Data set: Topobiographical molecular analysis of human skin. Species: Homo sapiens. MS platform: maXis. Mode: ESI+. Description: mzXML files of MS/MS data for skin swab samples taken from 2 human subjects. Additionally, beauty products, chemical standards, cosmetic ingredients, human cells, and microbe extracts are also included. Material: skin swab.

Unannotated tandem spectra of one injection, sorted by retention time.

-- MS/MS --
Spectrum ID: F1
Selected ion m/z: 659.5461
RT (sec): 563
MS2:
{115.1136, 33}
{117.0890, 28}
{173.1528, 98}
{175.1279, 36}
{231.1936, 52}
{232.1977, 30}
{233.1737, 43}
{243.1751, 41}
{269.7256, 36}
{293.2283, 25}
{298.7400, 38}
{301.7392, 27}
{337.1043, 34}
{559.0436, 23}
{655.9997, 100}
{656.4973, 96}
{656.9984, 25}
{657.4982, 61}

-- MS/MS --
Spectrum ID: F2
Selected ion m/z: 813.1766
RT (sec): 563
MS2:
{115.1114, 18}
{117.0900, 19}
{173.1506, 16}
{231.1907, 12}
{233.1746, 7}
{257.2581, 6}
{327.7594, 6}
{328.2617, 6}
{365.1271, 11}
{366.1422, 9}
{560.4407, 7}
{801.5980, 11}
{809.6152, 86}
{810.1156, 100}
{810.2345, 7}
{810.6168, 55}
{811.1173, 40}
{811.6204, 15}

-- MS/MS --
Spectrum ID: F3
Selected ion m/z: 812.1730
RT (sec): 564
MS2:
{115.1106, 13}
{117.0906, 6}
{173.1509, 9}
{174.1579, 7}
{192.9475, 4}
{231.1974, 11}
{283.2644, 9}
{365.1349, 42}
{366.1431, 13}
{801.1133, 10}
{808.5883, 4}
{808.6798, 7}
{808.9332, 5}
{809.6149, 100}
{810.0192, 5}
{810.1151, 82}
{810.4632, 5}
{810.6209, 43}

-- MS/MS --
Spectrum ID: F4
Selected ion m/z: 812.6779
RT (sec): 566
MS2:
{115.1083, 14}
{117.0921, 19}
{158.1253, 10}
{173.1529, 35}
{174.1590, 12}
{231.1949, 17}
{233.1713, 13}
{283.2648, 12}
{300.2699, 13}
{365.1326, 36}
{366.1405, 20}
{430.2902, 11}
{729.6409, 9}
{801.1038, 9}
{809.6152, 75}
{810.1159, 75}
{810.6154, 100}
{811.1273, 19}

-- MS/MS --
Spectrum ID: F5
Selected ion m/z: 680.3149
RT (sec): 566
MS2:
{269.7242, 3}
{330.7375, 2}
{337.1049, 53}
{338.1082, 12}
{339.1054, 2}
{365.1357, 100}
{366.1393, 31}
{367.1429, 6}

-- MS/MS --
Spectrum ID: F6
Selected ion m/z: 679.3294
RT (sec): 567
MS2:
{337.1056, 58}
{338.1071, 14}
{365.1364, 100}
{366.1408, 26}
{367.1416, 3}

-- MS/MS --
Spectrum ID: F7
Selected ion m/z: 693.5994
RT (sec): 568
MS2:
{117.0907, 59}
{173.1542, 35}
{233.1789, 51}
{351.1737, 52}
{353.0751, 77}
{359.2812, 35}
{365.1240, 41}
{366.1409, 37}
{381.1084, 100}
{382.1145, 51}
{685.0099, 63}
{685.5164, 56}
{686.0249, 51}
{686.9920, 37}
{691.1288, 69}
{691.2191, 38}
{691.4835, 56}
{691.5930, 49}

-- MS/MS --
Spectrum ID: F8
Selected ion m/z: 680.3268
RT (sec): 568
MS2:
{115.1130, 3}
{214.1484, 2}
{241.1901, 2}
{327.0705, 2}
{337.1055, 48}
{338.1077, 12}
{339.1170, 3}
{365.1356, 100}
{366.1375, 17}
{367.1449, 7}

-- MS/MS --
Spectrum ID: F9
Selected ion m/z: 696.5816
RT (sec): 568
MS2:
{115.1131, 11}
{117.0922, 16}
{173.1530, 12}
{174.1546, 12}
{175.1299, 16}
{231.1994, 18}
{234.1772, 12}
{298.7498, 13}
{327.7540, 11}
{338.1022, 11}
{365.2715, 12}
{383.1115, 17}
{685.0105, 20}
{687.9966, 13}
{693.5295, 96}
{694.0319, 100}
{694.5334, 37}
{695.0323, 13}

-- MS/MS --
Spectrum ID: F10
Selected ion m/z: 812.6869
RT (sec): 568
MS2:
{115.1104, 13}
{117.0907, 18}
{131.0953, 7}
{173.1527, 26}
{185.1327, 6}
{231.1972, 7}
{234.1841, 7}
{283.2567, 10}
{337.1081, 11}
{503.3650, 7}
{563.3911, 7}
{677.4650, 7}
{803.8747, 7}
{804.7712, 7}
{809.6138, 100}
{810.1185, 70}
{810.6219, 50}
{811.1169, 16}

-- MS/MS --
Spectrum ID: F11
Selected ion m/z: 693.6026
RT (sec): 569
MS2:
{115.1122, 28}
{117.0911, 64}
{121.0648, 22}
{159.1395, 25}
{173.1539, 100}
{231.1975, 46}
{233.1764, 36}
{243.1797, 25}
{281.2469, 22}
{360.2751, 27}
{371.2366, 27}
{381.1091, 50}
{385.7975, 48}
{685.0111, 55}
{685.5254, 64}
{686.5056, 41}
{687.5167, 35}
{690.5978, 32}

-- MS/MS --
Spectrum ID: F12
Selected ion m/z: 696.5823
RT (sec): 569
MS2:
{157.1228, 6}
{173.1514, 11}
{175.1370, 7}
{185.1138, 5}
{233.1760, 5}
{327.7569, 5}
{371.2492, 8}
{381.1113, 13}
{417.3052, 5}
{680.5716, 5}
{685.0255, 13}
{685.5190, 12}
{686.9974, 5}
{693.5314, 89}
{694.0315, 100}
{694.2306, 5}
{694.5342, 49}
{695.0361, 21}

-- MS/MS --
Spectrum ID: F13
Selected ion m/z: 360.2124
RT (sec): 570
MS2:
{105.0340, 50}
{106.0373, 5}
{107.0462, 3}
{107.9665, 2}
{143.0666, 2}
{149.0590, 2}
{163.0751, 100}
{164.0779, 14}
{187.9433, 2}
{305.2446, 2}
{308.9063, 2}
{344.1590, 2}

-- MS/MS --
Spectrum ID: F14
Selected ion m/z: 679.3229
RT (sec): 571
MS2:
{337.1053, 43}
{338.1071, 9}
{339.1066, 2}
{365.1362, 100}
{366.1397, 23}
{367.1425, 4}
{663.4380, 2}

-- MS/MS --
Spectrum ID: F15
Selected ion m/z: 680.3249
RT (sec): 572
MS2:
{290.2330, 2}
{298.7395, 2}
{337.1050, 37}
{338.1082, 12}
{339.1042, 3}
{365.1360, 100}
{365.1934, 3}
{366.1409, 27}
{367.1435, 2}
{663.4605, 3}

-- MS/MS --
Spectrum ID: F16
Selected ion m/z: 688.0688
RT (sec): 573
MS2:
{115.1110, 18}
{117.0908, 34}
{173.1524, 53}
{175.1317, 21}
{231.1950, 53}
{233.1757, 23}
{243.9443, 19}
{298.7399, 30}
{299.2382, 21}
{301.2234, 19}
{301.7184, 18}
{356.7768, 16}
{414.8292, 19}
{678.0060, 15}
{685.0202, 67}
{685.5145, 100}
{686.0217, 39}
{686.5148, 22}

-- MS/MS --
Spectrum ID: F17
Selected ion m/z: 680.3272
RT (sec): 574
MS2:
{173.1533, 2}
{283.2595, 3}
{330.7445, 2}
{337.1037, 44}
{338.1101, 13}
{339.1143, 3}
{349.2710, 2}
{365.1363, 100}
{366.1404, 21}
{367.1402, 5}
{368.1371, 3}
{678.5042, 3}

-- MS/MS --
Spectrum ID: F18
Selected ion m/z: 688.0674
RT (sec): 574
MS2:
{115.1101, 46}
{116.1156, 18}
{173.1536, 61}
{174.1560, 27}
{214.1585, 22}
{231.1971, 32}
{233.1769, 28}
{243.1781, 31}
{269.7221, 29}
{289.2350, 17}
{290.2468, 20}
{298.7388, 27}
{328.2726, 21}
{356.7814, 21}
{685.0135, 100}
{685.5159, 73}
{686.0184, 47}
{686.5099, 29}

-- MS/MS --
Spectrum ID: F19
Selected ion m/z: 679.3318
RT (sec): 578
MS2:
{337.1053, 40}
{338.1081, 11}
{339.1086, 3}
{365.1356, 100}
{366.1405, 16}
{367.1370, 2}
{663.4476, 2}

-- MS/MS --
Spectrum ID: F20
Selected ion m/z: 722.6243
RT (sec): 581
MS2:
{115.1116, 85}
{173.1549, 50}
{243.1702, 46}
{283.2634, 83}
{284.2704, 50}
{299.2405, 46}
{337.1063, 63}
{365.1329, 75}
{379.1506, 52}
{381.1076, 92}
{382.1141, 100}
{385.2547, 46}
{398.3829, 46}
{546.3489, 46}
{586.8383, 50}
{609.9485, 52}
{720.4807, 65}
{720.5513, 54}

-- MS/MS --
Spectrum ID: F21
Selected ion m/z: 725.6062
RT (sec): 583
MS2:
{115.1118, 10}
{117.0923, 6}
{173.1541, 17}
{231.1992, 7}
{269.7163, 5}
{291.2163, 4}
{337.1029, 7}
{381.1069, 7}
{621.4344, 5}
{679.4752, 5}
{714.0445, 4}
{714.5380, 11}
{715.0351, 7}
{721.8570, 5}
{722.5467, 87}
{723.0527, 100}
{723.5588, 58}
{724.0511, 25}

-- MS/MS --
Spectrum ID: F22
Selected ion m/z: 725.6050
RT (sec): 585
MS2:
{115.1117, 8}
{117.0926, 4}
{173.1529, 8}
{174.1537, 4}
{231.1954, 5}
{269.7191, 4}
{298.7363, 6}
{337.1006, 3}
{365.1284, 3}
{714.0367, 3}
{714.5367, 4}
{715.0328, 4}
{717.0289, 3}
{721.5385, 4}
{722.5497, 100}
{723.0513, 94}
{723.5542, 30}
{724.0587, 13}

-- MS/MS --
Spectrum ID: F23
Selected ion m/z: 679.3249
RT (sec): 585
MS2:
{283.2646, 3}
{337.1045, 55}
{338.1086, 12}
{339.1090, 3}
{365.1351, 100}
{366.1395, 26}
{367.1422, 6}
{663.4537, 3}

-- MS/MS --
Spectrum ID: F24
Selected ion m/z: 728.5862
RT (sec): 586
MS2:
{115.1119, 5}
{173.1536, 10}
{174.1550, 5}
{231.1964, 4}
{243.9448, 5}
{300.7663, 3}
{311.2262, 4}
{369.2561, 4}
{601.4481, 5}
{716.5195, 6}
{717.0243, 6}
{717.5293, 4}
{725.0291, 70}
{725.5300, 100}
{726.0329, 78}
{726.5378, 41}
{726.5914, 5}
{727.0333, 7}

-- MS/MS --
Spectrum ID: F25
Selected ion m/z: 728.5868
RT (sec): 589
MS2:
{115.1124, 4}
{173.1551, 11}
{216.9310, 3}
{231.1991, 3}
{270.2275, 3}
{311.2227, 4}
{313.2026, 2}
{337.1062, 3}
{563.3796, 3}
{660.4789, 4}
{725.0300, 68}
{725.1373, 5}
{725.5307, 100}
{726.0338, 69}
{726.5356, 26}
{726.6940, 3}
{727.0364, 5}
{728.5775, 5}

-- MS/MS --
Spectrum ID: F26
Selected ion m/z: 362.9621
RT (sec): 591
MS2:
{81.0925, 12}
{105.0329, 28}
{106.0383, 11}
{158.9663, 24}
{163.0759, 100}
{164.0808, 44}
{195.9668, 11}
{226.9518, 21}
{243.0972, 28}
{304.0403, 12}
{321.1861, 10}
{325.0171, 12}
{330.2062, 11}
{347.3306, 13}
{361.2470, 12}

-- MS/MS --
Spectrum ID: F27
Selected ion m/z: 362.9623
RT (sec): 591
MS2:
{75.8899, 7}
{105.0332, 26}
{106.0364, 8}
{107.0387, 7}
{111.0790, 7}
{158.9655, 12}
{163.0753, 100}
{164.0775, 28}
{184.8914, 7}
{203.0515, 7}
{226.9479, 14}
{243.1026, 7}
{244.0980, 9}
{250.1079, 7}
{285.2821, 7}
{360.3709, 7}

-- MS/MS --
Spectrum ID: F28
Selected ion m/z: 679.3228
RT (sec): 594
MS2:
{337.1064, 37}
{338.1076, 13}
{339.1113, 3}
{365.1359, 100}
{366.1393, 31}
{367.1414, 4}

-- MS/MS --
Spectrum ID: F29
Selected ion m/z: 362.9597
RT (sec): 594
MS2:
{105.0322, 61}
{106.0378, 18}
{107.9670, 18}
{149.0202, 16}
{158.9631, 14}
{163.0757, 100}
{164.0760, 32}
{226.9519, 40}
{243.1018, 24}
{243.2729, 18}
{347.2569, 17}

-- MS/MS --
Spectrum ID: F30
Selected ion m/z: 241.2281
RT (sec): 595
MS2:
{106.0415, 81}
{123.1172, 59}
{124.1091, 65}
{125.9699, 70}
{140.1400, 62}
{149.9900, 76}
{163.0795, 100}
{164.0755, 62}
{198.9406, 41}
{201.9738, 54}
{208.0542, 54}
{210.9216, 57}
{222.8625, 68}
{222.9278, 54}
{225.1419, 51}
{229.7956, 65}
{234.9533, 43}
{239.1369, 54}

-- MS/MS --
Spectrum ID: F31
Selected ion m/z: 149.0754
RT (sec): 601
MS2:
{89.9477, 5}
{96.9719, 5}
{105.0443, 23}
{106.0479, 6}
{110.9542, 6}
{112.9664, 8}
{123.9757, 6}
{130.0224, 4}
{130.9820, 10}
{131.9433, 5}
{149.0746, 100}
